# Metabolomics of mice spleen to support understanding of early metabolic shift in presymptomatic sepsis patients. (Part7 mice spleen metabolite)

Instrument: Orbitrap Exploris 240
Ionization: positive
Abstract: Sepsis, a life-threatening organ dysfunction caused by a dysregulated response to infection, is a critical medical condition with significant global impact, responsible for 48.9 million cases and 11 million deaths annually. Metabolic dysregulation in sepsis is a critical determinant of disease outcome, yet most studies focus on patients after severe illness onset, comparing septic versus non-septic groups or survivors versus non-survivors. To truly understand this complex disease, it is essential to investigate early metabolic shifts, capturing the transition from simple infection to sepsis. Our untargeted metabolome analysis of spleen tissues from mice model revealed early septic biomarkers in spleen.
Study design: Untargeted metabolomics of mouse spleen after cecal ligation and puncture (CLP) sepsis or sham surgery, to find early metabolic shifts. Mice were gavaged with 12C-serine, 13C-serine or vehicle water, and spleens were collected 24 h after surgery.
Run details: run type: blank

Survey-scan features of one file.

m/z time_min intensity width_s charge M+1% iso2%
273.206 8.55 1.2e5 3 - - -
98.079 8.55 7.5e4 20 - - -
395.363 8.56 9.9e4 3 - - -
281.173 8.56 9.8e4 4 - - -
392.287 8.56 7.5e4 20 - - -
661.312 8.56 7.0e4 5 - - -
135.102 8.56 7.0e4 7 - - -
532.711 8.56 6.5e4 5 - - -
581.356 8.57 1.0e5 3 - - -
339.216 8.57 9.3e4 3 - - -
219.195 8.57 8.2e4 4 - - -
285.298 8.57 6.9e4 12 - - -
559.342 8.58 1.2e5 3 - - -
72.044 8.58 9.7e4 16 - - -
600.698 8.58 9.5e4 23 - - -
537.330 8.59 1.4e5 3 - - -
263.200 8.59 8.1e4 3 - - -
372.893 8.61 1.0e5 24 - - -
109.065 8.61 6.6e4 6 - - -
189.978 8.62 1.1e5 45 - - -
366.865 8.62 9.7e4 24 - - -
347.125 8.62 7.9e4 7 - - -
281.912 8.62 6.7e4 9 - - -
241.216 8.63 1.8e5 35 - - -
231.207 8.63 1.7e5 5 - - -
279.195 8.63 1.2e5 5 - - -
337.272 8.63 8.0e4 13 - - -
199.126 8.63 7.8e4 11 - - -
149.961 8.63 7.5e4 9 - - -
131.070 8.63 7.4e4 8 - - -
315.135 8.63 6.8e4 4 - - -
247.167 8.65 1.6e5 5 - - -
704.010 8.65 1.3e5 21 - - -
332.331 8.65 1.1e5 3 - - -
533.395 8.65 8.9e4 3 - - -
686.440 8.65 7.3e4 8 - - -
316.321 8.66 2.1e5 4 - - -
255.123 8.66 1.5e5 3 - - -
337.246 8.66 1.2e5 6 - - -
341.243 8.66 7.7e4 3 - - -
287.269 8.66 7.0e4 14 - - -
472.781 8.66 6.8e4 9 - - -
101.060 8.67 3.2e5 6 - - -
323.222 8.67 1.1e5 3 - - -
233.190 8.67 1.1e5 7 - - -
175.090 8.67 1.0e5 39 - - -
213.160 8.67 7.5e4 9 - - -
350.947 8.67 6.5e4 7 - - -
282.204 8.68 6.6e4 12 - - -
438.379 8.68 6.6e4 9 - - -
136.990 8.68 6.5e4 5 - - -
197.117 8.68 5.9e4 9 - - -
279.232 8.69 4.3e5 4 1 22 -
315.253 8.69 3.9e5 4 - - -
337.235 8.69 3.5e5 3 - - -
404.277 8.69 1.2e5 3 - - -
387.214 8.69 6.9e4 5 - - -
135.080 8.69 6.8e4 5 - - -
181.159 8.70 1.8e5 5 - - -
699.266 8.70 1.1e5 13 - - -
163.148 8.70 1.0e5 22 - - -
244.227 8.70 8.9e4 8 - - -
142.086 8.70 6.1e4 5 - - -
103.050 8.72 7.0e4 12 - - -
518.813 8.72 5.4e4 3 - - -
219.174 8.73 2.8e5 11 - - -
183.138 8.73 9.3e4 15 - - -
512.795 8.73 7.2e4 5 - - -
347.126 8.73 6.4e4 5 - - -
207.159 8.73 5.9e4 9 - - -
186.185 8.74 3.0e5 3 - - -
288.253 8.75 1.8e5 5 - - -
89.071 8.75 9.2e4 29 - - -
279.204 8.76 3.4e5 3 - - -
163.075 8.76 3.0e5 4 - - -
155.047 8.76 1.7e5 7 - - -
343.154 8.76 1.4e5 3 - - -
98.984 8.77 3.2e5 3 - - -
177.127 8.77 3.0e5 5 - - -
211.109 8.77 2.7e5 6 - - -
193.122 8.77 1.6e5 7 - - -
176.120 8.77 1.5e5 4 - - -
159.117 8.77 1.3e5 5 - - -
681.996 8.78 1.5e5 20 - - -
175.112 8.78 1.1e5 3 - - -
269.211 8.79 2.0e5 5 - - -
548.452 8.79 1.2e5 7 - - -
187.133 8.79 7.7e4 10 - - -
635.151 8.80 2.2e5 3 - - -
332.860 8.80 1.4e5 30 - - -
296.899 8.80 1.2e5 15 - - -
149.961 8.80 1.0e5 16 - - -
323.916 8.80 8.8e4 5 - - -
211.206 8.80 8.8e4 5 - - -
376.342 8.80 8.1e4 8 - - -
468.389 8.80 7.9e4 23 - - -
581.232 8.81 2.9e5 4 - - -
457.358 8.81 2.8e5 3 - - -
613.169 8.81 2.3e5 3 - - -
603.213 8.81 2.0e5 3 - - -
513.245 8.81 1.9e5 4 - - -
503.289 8.81 1.9e5 4 - - -
313.957 8.81 1.3e5 61 - - -
185.154 8.81 1.2e5 12 - - -
587.366 8.81 1.1e5 9 - - -
244.191 8.81 1.1e5 28 - - -
191.143 8.81 9.9e4 7 - - -
121.101 8.81 9.3e4 41 - - -
99.080 8.81 8.7e4 20 - - -
188.128 8.81 8.6e4 36 - - -
513.416 8.81 8.5e4 5 - - -
403.233 8.81 7.5e4 11 - - -
271.238 8.82 3.5e5 3 - - -
221.190 8.82 1.3e5 14 - - -
341.305 8.82 1.2e5 20 - - -
661.312 8.82 1.1e5 11 - - -
97.101 8.82 1.0e5 39 - - -
503.822 8.82 9.1e4 12 - - -
579.361 8.82 8.7e4 15 - - -
294.920 8.82 8.6e4 24 - - -
357.244 8.84 2.9e5 3 - - -
253.180 8.84 1.2e5 22 - - -
444.807 8.84 1.1e5 65 - - -
183.174 8.84 1.0e5 10 - - -
380.301 8.85 4.0e5 3 - - -
310.201 8.85 3.1e5 4 - - -
521.327 8.85 1.0e5 11 - - -
248.258 8.86 4.2e5 3 - - -
351.099 8.86 3.4e5 3 - - -
239.070 8.86 3.0e5 3 - - -
344.186 8.86 2.8e5 3 - - -
277.237 8.86 1.7e5 5 - - -
332.292 8.87 3.2e5 9 - - -
318.300 8.87 1.4e5 3 - - -
328.215 8.87 1.2e5 3 - - -
290.926 8.87 7.7e4 5 - - -
223.096 8.88 3.9e5 3 - - -
302.144 8.88 2.2e5 3 - - -
177.091 8.88 1.9e5 3 - - -
366.865 8.88 1.4e5 24 - - -
543.340 8.88 9.2e4 16 - - -
382.301 8.88 7.4e4 11 - - -
300.290 8.89 9.5e4 5 - - -
223.169 8.89 9.4e4 14 - - -
518.812 8.89 6.5e4 5 - - -
309.119 8.90 2.8e5 3 - - -
87.084 8.90 2.2e5 11 - - -
115.039 8.90 1.9e5 17 - - -
445.276 8.90 1.8e5 3 - - -
376.297 8.90 9.9e4 11 - - -
200.128 8.90 9.0e4 11 - - -
127.075 8.90 8.0e4 8 - - -
374.327 8.91 1.3e5 3 - - -
244.191 8.91 1.0e5 6 - - -
127.112 8.91 8.3e4 7 - - -
243.195 8.91 7.3e4 9 - - -
239.200 8.91 7.0e4 8 - - -
203.128 8.92 4.0e5 5 - - -
281.173 8.92 3.6e5 3 - - -
143.070 8.92 2.6e5 8 - - -
378.249 8.92 2.6e5 3 - - -
111.044 8.92 1.9e5 9 - - -
325.200 8.92 9.9e4 9 - - -
198.185 8.92 9.0e4 14 - - -
195.174 8.92 8.9e4 4 - - -
185.081 8.92 8.7e4 3 - - -
282.279 8.92 8.5e4 3 - - -
491.309 8.92 8.4e4 7 - - -
167.055 8.93 3.3e5 3 - - -
371.101 8.93 3.0e5 3 - - -
298.082 8.93 2.7e5 3 - - -
299.079 8.93 1.7e5 3 - - -
98.096 8.93 1.0e5 23 - - -
193.143 8.93 1.0e5 7 - - -
291.253 8.93 7.8e4 7 - - -
299.062 8.95 1.9e5 3 - - -
250.178 8.95 1.6e5 13 - - -
236.072 8.95 1.2e5 11 - - -
128.107 8.95 1.1e5 23 - - -
512.795 8.95 8.5e4 5 - - -
251.164 8.95 7.7e4 5 - - -
256.227 8.96 9.2e4 3 - - -
213.160 8.96 7.1e4 8 - - -
330.210 8.97 2.0e5 7 - - -
335.165 8.97 1.1e5 5 - - -
84.044 8.97 8.4e4 7 - - -
267.268 8.97 8.3e4 8 - - -
99.080 8.97 7.7e4 4 - - -
255.158 8.97 7.1e4 11 - - -
359.291 8.98 3.4e5 4 - - -
190.077 8.98 9.8e4 12 - - -
712.007 8.98 9.7e4 7 - - -
72.044 8.98 8.5e4 13 - - -
495.224 8.98 7.6e4 7 - - -
172.170 8.98 6.9e4 7 - - -
291.195 8.98 6.6e4 4 - - -
332.331 8.99 2.7e5 4 - - -
207.174 8.99 1.8e5 12 - - -
300.202 8.99 1.1e5 51 - - -
654.332 8.99 9.6e4 4 - - -
